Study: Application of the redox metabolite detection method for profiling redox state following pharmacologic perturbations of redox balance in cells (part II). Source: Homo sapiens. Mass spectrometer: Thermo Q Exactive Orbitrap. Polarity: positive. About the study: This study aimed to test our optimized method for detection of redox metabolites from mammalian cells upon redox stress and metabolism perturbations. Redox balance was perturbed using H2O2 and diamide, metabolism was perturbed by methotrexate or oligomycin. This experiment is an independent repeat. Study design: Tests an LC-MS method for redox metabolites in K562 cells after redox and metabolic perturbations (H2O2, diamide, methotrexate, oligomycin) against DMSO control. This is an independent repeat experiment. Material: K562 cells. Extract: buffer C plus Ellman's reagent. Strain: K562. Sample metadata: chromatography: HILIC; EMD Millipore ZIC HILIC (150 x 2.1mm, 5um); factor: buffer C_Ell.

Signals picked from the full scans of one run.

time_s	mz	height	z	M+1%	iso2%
174	304.270	1.7e5	-	-	-
176	185.165	2.9e5	-	-	-
176	144.065	2.6e5	-	-	-
176	402.176	2.3e5	-	-	-
176	184.181	2.2e5	-	-	-
176	536.165	2.1e5	-	-	-
176	775.601	2.1e5	-	-	-
176	176.070	1.9e5	-	-	-
176	421.334	1.9e5	-	-	-
176	800.615	1.7e5	-	-	-
176	272.185	1.6e5	-	-	-
178	155.081	7.5e5	-	-	-
178	83.060	6.5e5	-	-	-
178	180.065	5.7e5	-	-	-
178	192.069	3.0e5	-	-	-
178	102.055	3.0e5	-	-	-
178	811.602	2.7e5	-	-	-
178	116.107	2.3e5	-	-	-
178	360.362	2.0e5	-	-	-
178	807.572	1.9e5	-	-	-
178	724.525	1.9e5	-	-	-
178	794.602	1.8e5	-	-	-
178	750.540	1.7e5	-	-	-
178	514.931	1.5e5	-	-	-
178	756.550	1.4e5	-	-	-
178	444.331	7.9e4	-	-	-
180	174.055	5.8e5	-	-	-
180	210.196	5.7e5	-	-	-
180	425.137	5.0e5	1	26	-
180	178.122	3.3e5	-	-	-
180	123.060	2.9e5	-	-	-
180	226.180	2.6e5	-	-	-
180	144.138	1.7e5	-	-	-
180	812.670	1.6e5	-	-	-
180	840.644	1.6e5	-	-	-
180	219.174	1.6e5	-	-	-
180	632.169	1.5e5	1	63	-
180	786.657	1.4e5	-	-	-
180	749.618	1.0e5	-	-	-
180	128.953	9.2e4	-	-	-
180	119.089	7.9e4	-	-	-
180	84.732	7.1e4	-	-	-
182	338.341	7.2e5	-	-	-
182	129.075	7.1e5	-	-	-
182	190.050	5.2e5	-	-	-
182	268.960	5.1e5	-	-	-
182	124.052	3.8e5	-	-	-
182	780.550	2.8e5	1	46	-
182	228.195	2.6e5	-	-	-
182	842.660	2.2e5	-	-	-
182	279.158	2.0e5	-	-	-
182	693.560	1.5e5	-	-	-
182	74.060	1.2e5	-	-	-
182	402.357	1.2e5	-	-	-
182	143.154	1.1e5	-	-	-
182	532.439	1.1e5	-	-	-
182	150.058	9.9e4	-	-	-
182	147.092	9.0e4	-	-	-
182	490.109	8.6e4	-	-	-
184	234.076	4.8e5	-	-	-
184	247.167	2.5e5	-	-	-
184	331.001	2.4e5	-	-	-
184	391.283	2.4e5	-	-	-
184	436.341	2.3e5	-	-	-
184	716.557	2.1e5	-	-	-
184	184.073	1.9e5	-	-	-
184	187.096	1.9e5	-	-	-
184	678.504	1.8e5	-	-	-
184	330.165	1.8e5	-	-	-
184	250.999	1.4e5	-	-	-
184	775.637	1.3e5	-	-	-
184	759.634	1.3e5	-	-	-
184	215.139	1.3e5	-	-	-
184	247.107	1.3e5	-	-	-
184	476.394	1.0e5	-	-	-
184	705.524	9.5e4	-	-	-
184	205.086	9.2e4	-	-	-
184	369.351	9.2e4	-	-	-
184	330.008	8.9e4	-	-	-
184	86.060	8.2e4	-	-	-
184	209.153	6.6e4	-	-	-
187	263.095	7.1e5	1	11	-
187	252.109	3.7e5	-	-	-
187	74.099	2.3e5	-	-	-
187	179.103	2.1e5	-	-	-
187	154.044	1.9e5	-	-	-
187	619.162	1.7e5	-	-	-
187	103.955	1.7e5	-	-	-
187	358.232	1.6e5	-	-	-
187	690.541	1.6e5	1	58	-
187	760.654	1.5e5	1	58	-
187	817.648	1.5e5	-	-	-
187	158.165	1.5e5	-	-	-
187	748.578	1.4e5	-	-	-
187	227.175	1.3e5	-	-	-
187	183.078	1.1e5	-	-	-
187	412.153	1.0e5	-	-	-
187	72.081	9.8e4	-	-	-
187	149.013	9.1e4	-	-	-
187	298.185	8.7e4	-	-	-
187	173.201	8.6e4	-	-	-
187	292.165	8.4e4	-	-	-
187	103.131	7.7e4	-	-	-
187	281.294	7.5e4	-	-	-
189	146.980	6.9e5	-	-	-
189	152.047	5.0e5	-	-	-
189	170.092	3.8e5	-	-	-
189	399.026	3.1e5	1	23	-
189	88.076	2.6e5	-	-	-
189	156.065	2.4e5	-	-	-
189	131.162	1.9e5	-	-	-
189	129.138	1.5e5	-	-	-
189	161.096	1.5e5	-	-	-
189	368.424	8.7e4	-	-	-
189	105.954	7.3e4	-	-	-
189	838.626	7.0e4	-	-	-
189	437.345	5.9e4	-	-	-
191	277.198	3.4e5	-	-	-
191	194.084	2.4e5	-	-	-
191	377.044	2.2e5	-	-	-
191	285.200	1.7e5	-	-	-
191	244.190	1.7e5	-	-	-
191	128.070	1.5e5	-	-	-
191	141.066	1.4e5	-	-	-
191	250.093	1.2e5	-	-	-
191	462.146	1.1e5	-	-	-
191	333.334	1.0e5	-	-	-
191	325.143	1.0e5	-	-	-
191	145.170	1.0e5	-	-	-
191	610.182	9.3e4	-	-	-
191	792.587	9.0e4	-	-	-
191	459.415	7.9e4	-	-	-
191	154.086	7.9e4	-	-	-
191	212.090	7.6e4	-	-	-
193	239.175	6.1e5	1	17	-
193	482.905	4.9e5	-	-	-
193	400.120	2.4e5	-	-	-
193	272.112	2.2e5	-	-	-
193	126.066	1.6e5	-	-	-
193	171.185	1.1e5	-	-	-
193	393.019	9.4e4	-	-	-
193	125.071	9.1e4	-	-	-
193	300.201	8.3e4	-	-	-
193	142.123	7.1e4	-	-	-
195	290.123	5.2e5	1	14	-
195	113.071	3.2e5	-	-	-
195	104.070	2.5e5	-	-	-
195	340.267	1.8e5	-	-	-
195	186.196	8.6e4	-	-	-
195	484.900	8.1e4	-	-	-
195	266.138	6.5e4	-	-	-
195	693.991	6.5e4	-	-	-
195	126.055	5.7e4	-	-	-
197	414.168	2.5e5	-	-	-
197	504.887	1.9e5	-	-	-
197	507.976	1.7e5	-	-	-
197	130.086	9.4e4	-	-	-
197	483.908	8.6e4	-	-	-
197	328.011	8.3e4	-	-	-
197	449.366	6.2e4	-	-	-
197	211.200	5.4e4	-	-	-
197	263.138	5.0e4	-	-	-
200	479.944	7.5e5	1	20	-
200	74.098	3.3e5	-	-	-
200	244.154	2.2e5	-	-	-
200	147.076	1.4e5	-	-	-
200	498.879	1.1e5	-	-	-
200	172.097	8.6e4	-	-	-
200	219.195	5.8e4	-	-	-
202	234.133	3.8e5	-	-	-
202	269.138	3.6e5	-	-	-
202	431.383	3.2e5	-	-	-
202	173.103	2.6e5	-	-	-
202	204.123	1.9e5	-	-	-
202	252.997	8.7e4	-	-	-
202	104.082	7.0e4	-	-	-
202	312.227	6.8e4	-	-	-
202	351.100	6.7e4	-	-	-
202	183.149	6.4e4	-	-	-
202	526.431	5.5e4	-	-	-
204	339.263	7.9e5	-	-	-
204	478.952	7.5e5	-	-	-
204	472.915	3.3e5	-	-	-
204	172.115	3.3e5	-	-	-
204	448.362	3.0e5	-	-	-
204	339.344	1.9e5	-	-	-
204	314.195	1.7e5	-	-	-
204	252.053	1.6e5	-	-	-
204	127.039	1.5e5	-	-	-
204	264.202	1.4e5	-	-	-
204	513.356	1.3e5	-	-	-
204	461.253	1.2e5	-	-	-
204	476.394	9.2e4	-	-	-
204	238.227	8.5e4	-	-	-
204	438.378	7.7e4	-	-	-
204	273.253	6.4e4	-	-	-
204	344.227	6.3e4	-	-	-
204	690.214	5.9e4	-	-	-
206	273.184	1.7e5	-	-	-
206	372.065	1.4e5	-	-	-
206	391.072	1.4e5	-	-	-
206	560.469	1.4e5	-	-	-
206	356.115	9.2e4	-	-	-
206	843.664	8.3e4	-	-	-
206	800.650	6.3e4	-	-	-
206	163.075	6.1e4	-	-	-
206	265.179	5.5e4	-	-	-
208	284.196	1.0e6	-	-	-
208	375.098	6.9e5	1	19	-
208	709.195	2.9e5	1	39	-
208	355.122	2.7e5	-	-	-
208	74.098	2.5e5	-	-	-
208	910.848	1.9e5	-	-	-
208	154.061	1.6e5	-	-	-
208	123.091	1.6e5	-	-	-
208	159.149	1.5e5	-	-	-
208	153.066	1.5e5	-	-	-
208	217.121	1.3e5	-	-	-
208	645.064	1.2e5	-	-	-
208	240.142	1.2e5	-	-	-
208	158.117	1.1e5	-	-	-
208	91.054	9.6e4	-	-	-
208	205.086	8.4e4	-	-	-
210	75.100	9.9e5	-	-	-
210	355.111	5.4e5	-	-	-
210	245.149	1.8e5	-	-	-
210	399.126	1.7e5	-	-	-
210	803.040	1.7e5	-	-	-
210	167.081	1.7e5	-	-	-
210	374.062	1.2e5	-	-	-
210	203.183	1.2e5	-	-	-
210	286.103	1.1e5	-	-	-
210	257.152	9.3e4	-	-	-
210	74.060	9.2e4	-	-	-
210	233.150	9.2e4	-	-	-
210	151.112	5.4e4	-	-	-
212	137.046	8.9e5	-	-	-
212	170.073	4.6e5	-	-	-
212	139.050	4.1e5	-	-	-
212	426.205	3.0e5	-	-	-
212	446.019	2.4e5	-	-	-
212	901.860	2.3e5	-	-	-
212	163.133	1.8e5	-	-	-
212	240.101	1.4e5	-	-	-
212	212.212	1.3e5	-	-	-
212	142.086	1.3e5	-	-	-
212	331.108	1.1e5	-	-	-
212	664.461	1.1e5	-	-	-
212	474.037	1.1e5	-	-	-
212	76.356	5.3e4	-	-	-
215	134.060	6.6e5	-	-	-
215	170.089	5.3e5	-	-	-
215	229.154	3.4e5	-	-	-
215	902.854	2.5e5	-	-	-
215	151.060	2.0e5	-	-	-
215	83.060	1.8e5	-	-	-
215	146.027	1.7e5	-	-	-
215	422.976	1.2e5	-	-	-
215	170.139	1.0e5	-	-	-
215	482.404	9.8e4	-	-	-
215	685.095	8.9e4	-	-	-
215	179.107	8.7e4	-	-	-
215	81.394	6.4e4	-	-	-
217	121.039	4.9e5	-	-	-
217	113.071	4.3e5	-	-	-
217	171.078	3.0e5	-	-	-
217	124.076	2.7e5	-	-	-
217	464.373	1.9e5	-	-	-
217	228.232	1.7e5	-	-	-
217	537.166	1.4e5	-	-	-
217	279.133	1.2e5	-	-	-
217	503.042	1.2e5	-	-	-
217	172.169	1.1e5	-	-	-
217	368.424	8.8e4	-	-	-
217	111.055	7.6e4	-	-	-
219	532.014	6.2e5	1	29	19
219	118.122	3.0e5	-	-	-
219	171.138	1.9e5	-	-	-
219	177.127	1.9e5	-	-	-
219	74.098	1.6e5	-	-	-
219	325.143	1.2e5	-	-	-
219	916.830	1.1e5	-	-	-
219	836.611	1.1e5	-	-	-
219	198.127	1.1e5	-	-	-
219	233.150	9.9e4	-	-	-
221	900.858	8.1e5	-	-	-
221	151.061	5.9e5	-	-	-
221	138.102	4.6e5	-	-	-
221	283.103	4.2e5	-	-	-
221	428.950	3.9e5	-	-	-
221	599.056	3.6e5	-	-	-
221	894.848	2.7e5	1	37	-
221	477.999	2.6e5	-	-	-
221	428.274	2.6e5	-	-	-
221	312.129	2.2e5	-	-	-
221	445.726	2.0e5	-	-	-
221	620.434	1.8e5	-	-	-
221	97.653	1.6e5	-	-	-
221	97.651	1.5e5	-	-	-
221	125.071	1.5e5	-	-	-
221	199.071	1.4e5	-	-	-
221	132.102	1.3e5	-	-	-
221	704.521	1.2e5	-	-	-
223	150.112	7.5e5	-	-	-
223	662.020	5.3e5	1	28	-
223	445.936	4.7e5	-	-	-
223	411.943	3.1e5	-	-	-
223	449.980	3.0e5	-	-	-
223	523.955	2.0e5	-	-	-
223	450.973	1.6e5	-	-	-
223	191.164	1.5e5	-	-	-
223	84.620	1.3e5	-	-	-
223	344.181	1.1e5	-	-	-
223	172.152	9.7e4	-	-	-
223	399.249	9.7e4	-	-	-
223	97.101	8.4e4	-	-	-
225	502.040	6.4e5	-	-	-
225	199.027	4.5e5	-	-	-
225	143.081	3.7e5	-	-	-
225	412.935	2.9e5	-	-	-
225	111.493	2.4e5	-	-	-
225	454.924	1.2e5	-	-	-
225	136.021	1.2e5	-	-	-
225	357.087	1.2e5	-	-	-
225	806.567	1.2e5	-	-	-
225	356.114	9.0e4	-	-	-
227	104.070	3.2e5	-	-	-
227	131.034	2.9e5	-	-	-
227	868.884	2.5e5	-	-	-
227	187.126	1.8e5	-	-	-
227	201.024	1.4e5	-	-	-
227	245.149	9.5e4	-	-	-
227	174.128	7.3e4	-	-	-
229	449.967	8.0e5	-	-	-
229	190.107	4.8e5	-	-	-
229	171.076	2.9e5	-	-	-
229	194.117	1.9e5	-	-	-
229	630.046	1.8e5	-	-	-
229	702.539	1.3e5	-	-	-
229	199.169	1.1e5	-	-	-
229	312.227	1.1e5	-	-	-
229	172.169	8.7e4	-	-	-
229	125.036	7.7e4	-	-	-
232	689.213	2.9e5	-	-	-
232	313.175	1.7e5	-	-	-
232	335.078	1.5e5	-	-	-
232	241.154	1.1e5	-	-	-
232	775.602	1.1e5	-	-	-
232	719.540	1.0e5	-	-	-
232	83.775	9.1e4	-	-	-
232	227.175	8.7e4	-	-	-
232	242.222	8.3e4	-	-	-
232	163.075	8.1e4	-	-	-
234	239.138	1.0e6	1	18	-
234	197.128	3.9e5	-	-	-
234	157.170	2.8e5	-	-	-
234	841.947	2.6e5	-	-	-
234	268.103	1.3e5	-	-	-
234	842.659	1.2e5	-	-	-
234	264.143	7.9e4	-	-	-
234	286.175	6.7e4	-	-	-
236	335.089	3.6e5	-	-	-
236	227.102	2.0e5	-	-	-
236	440.267	1.8e5	-	-	-
236	418.949	1.4e5	-	-	-
236	158.096	1.0e5	-	-	-
236	83.060	8.6e4	-	-	-
236	183.078	8.2e4	-	-	-
236	179.106	8.2e4	-	-	-
236	251.185	7.7e4	-	-	-
236	204.086	7.4e4	-	-	-
238	119.085	1.6e5	-	-	-
238	90.547	1.6e5	-	-	-
238	171.138	1.3e5	-	-	-
238	90.546	1.3e5	-	-	-
238	111.091	6.9e4	-	-	-
238	72.044	6.4e4	-	-	-
240	172.060	4.0e5	-	-	-
240	214.090	3.1e5	-	-	-
240	335.126	2.9e5	-	-	-
240	257.112	2.5e5	-	-	-
242	491.981	3.3e5	-	-	-
244	251.077	6.2e5	-	-	-
244	137.046	5.4e5	-	-	-
244	112.050	2.4e5	-	-	-
244	279.158	1.8e5	-	-	-
246	435.939	2.5e5	-	-	-
246	436.932	2.3e5	-	-	-
246	260.149	1.2e5	-	-	-
249	258.108	1.9e5	-	-	-
249	813.972	1.5e5	-	-	-
249	74.060	1.2e5	-	-	-
251	414.050	6.2e5	-	-	-
251	364.988	2.1e5	-	-	-
251	159.117	1.4e5	-	-	-
251	180.086	1.3e5	-	-	-
253	158.117	2.2e5	-	-	-
253	154.044	1.2e5	-	-	-
253	143.154	1.0e5	-	-	-
255	356.279	2.5e5	-	-	-
